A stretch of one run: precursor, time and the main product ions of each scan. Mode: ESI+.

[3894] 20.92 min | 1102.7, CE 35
666.4;999, 665.3;683, 1084.6;432, 648.3;314, 647.3;268, 1044.3;211, 485.3;210, 486.3;172, 893.3;113, 892.4;107, 971.5;92, 607.4;84, 487.3;75, 608.4;69, 989.4;66, 1083.6;64, 505.2;53, 633.1;50, 504.2;49, 536.3;45, 339.1;43, 372.1;37.

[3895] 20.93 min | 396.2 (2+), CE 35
387.4;999, 592.2;52, 296.6;38, 447.3;21.

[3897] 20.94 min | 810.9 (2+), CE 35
736.6;999, 680.1;511, 1164.6;192, 788.6;123, 722.7;118, 737.5;107, 1165.6;102, 787.9;100, 680.9;80, 793.1;76, 1065.5;76, 1221.6;64, 665.8;61, 801.8;60, 1222.6;51, 794.1;50, 1066.5;49, 994.4;45, 727.9;41, 723.5;34, 666.7;34, 1166.6;26.

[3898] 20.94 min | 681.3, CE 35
666.9;999, 667.5;488, 662.9;431, 635.3;296, 628.7;257, 624.3;218, 413.6;194, 660.1;193, 564.0;189, 450.8;169, 663.7;143, 640.5;139, 509.2;133, 612.9;132, 493.4;130, 566.5;130, 496.2;129, 534.5;123, 672.5;122, 527.6;119, 654.3;118, 456.4;116.

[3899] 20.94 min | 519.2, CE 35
343.2;999, 501.2;601, 325.0;276, 344.3;141, 251.0;139, 307.3;133, 367.2;108, 483.2;67, 333.2;58, 372.8;52, 395.2;47, 293.4;46, 185.4;43, 215.1;42, 257.3;39, 465.3;37, 187.3;35, 169.1;34, 325.7;33, 263.0;32, 269.2;31, 408.4;26.

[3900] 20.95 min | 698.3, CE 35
518.8;999, 342.8;330, 680.1;277, 325.2;233, 681.2;198, 501.4;142, 500.8;137, 623.9;136, 345.6;128, 466.6;121, 666.0;115, 575.0;94, 567.6;89, 442.1;87, 483.1;76, 606.7;72, 516.8;70, 504.4;61, 385.9;60, 472.2;59, 517.7;51, 251.1;49.

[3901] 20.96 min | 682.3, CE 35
656.4;999, 252.5;915, 564.9;879, 594.0;795, 663.2;733, 396.6;727, 504.3;643, 667.5;590, 664.2;540, 520.4;521, 587.3;519, 234.0;466, 631.5;385, 665.3;360, 208.4;358, 509.6;345, 584.8;338, 539.6;319, 623.2;315, 443.4;266, 628.2;246, 567.3;242.

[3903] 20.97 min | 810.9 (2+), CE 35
736.4;999, 737.1;773, 679.9;502, 680.5;381, 1164.5;294, 787.9;214, 666.1;199, 722.6;192, 1165.6;161, 1065.5;133, 793.2;129, 788.7;119, 1221.6;107, 1222.5;77, 728.0;74, 1066.5;71, 994.5;61, 794.0;58, 801.7;55, 1166.7;54, 308.1;43, 723.5;41.

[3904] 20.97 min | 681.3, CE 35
667.2;999, 662.7;309, 634.2;277, 642.7;202, 561.1;158, 663.4;148, 640.4;133, 475.1;106, 658.1;104, 650.3;98, 644.8;87, 519.7;84, 321.0;81, 355.1;74, 612.7;72, 659.0;70, 664.4;69, 614.5;64, 429.4;64, 519.0;64, 624.2;61, 668.3;61.

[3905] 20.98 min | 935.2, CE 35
375.2;999, 465.2;950, 308.9;554, 333.1;533, 890.0;365, 810.2;348, 890.6;345, 802.4;226, 803.4;163, 811.5;162, 519.2;136, 541.2;115, 627.2;106, 682.3;104, 587.2;90, 757.0;89, 773.4;85, 728.0;81, 416.3;79, 805.2;75, 754.4;71, 332.1;69.

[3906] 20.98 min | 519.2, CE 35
343.2;999, 325.2;318, 501.2;310, 367.1;203, 483.1;190, 344.1;164, 505.2;160, 484.2;128, 269.1;119, 403.3;105, 284.1;99, 478.2;93, 390.0;93, 251.5;79, 350.9;57, 187.3;55, 355.3;50, 306.9;48, 232.8;46, 304.1;40, 415.9;36, 365.1;34.

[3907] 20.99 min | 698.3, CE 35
518.8;999, 501.2;730, 681.4;703, 582.6;650, 325.1;490, 343.0;352, 680.6;250, 552.3;170, 640.4;157, 381.1;119, 427.0;105, 516.1;99, 507.6;88, 341.1;80, 663.3;77, 315.7;74, 205.0;63, 633.6;59, 566.8;54, 525.6;49, 627.3;48, 522.4;41.

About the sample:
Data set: Comparison of leaf metabolites among spinach varieties 2
Accession: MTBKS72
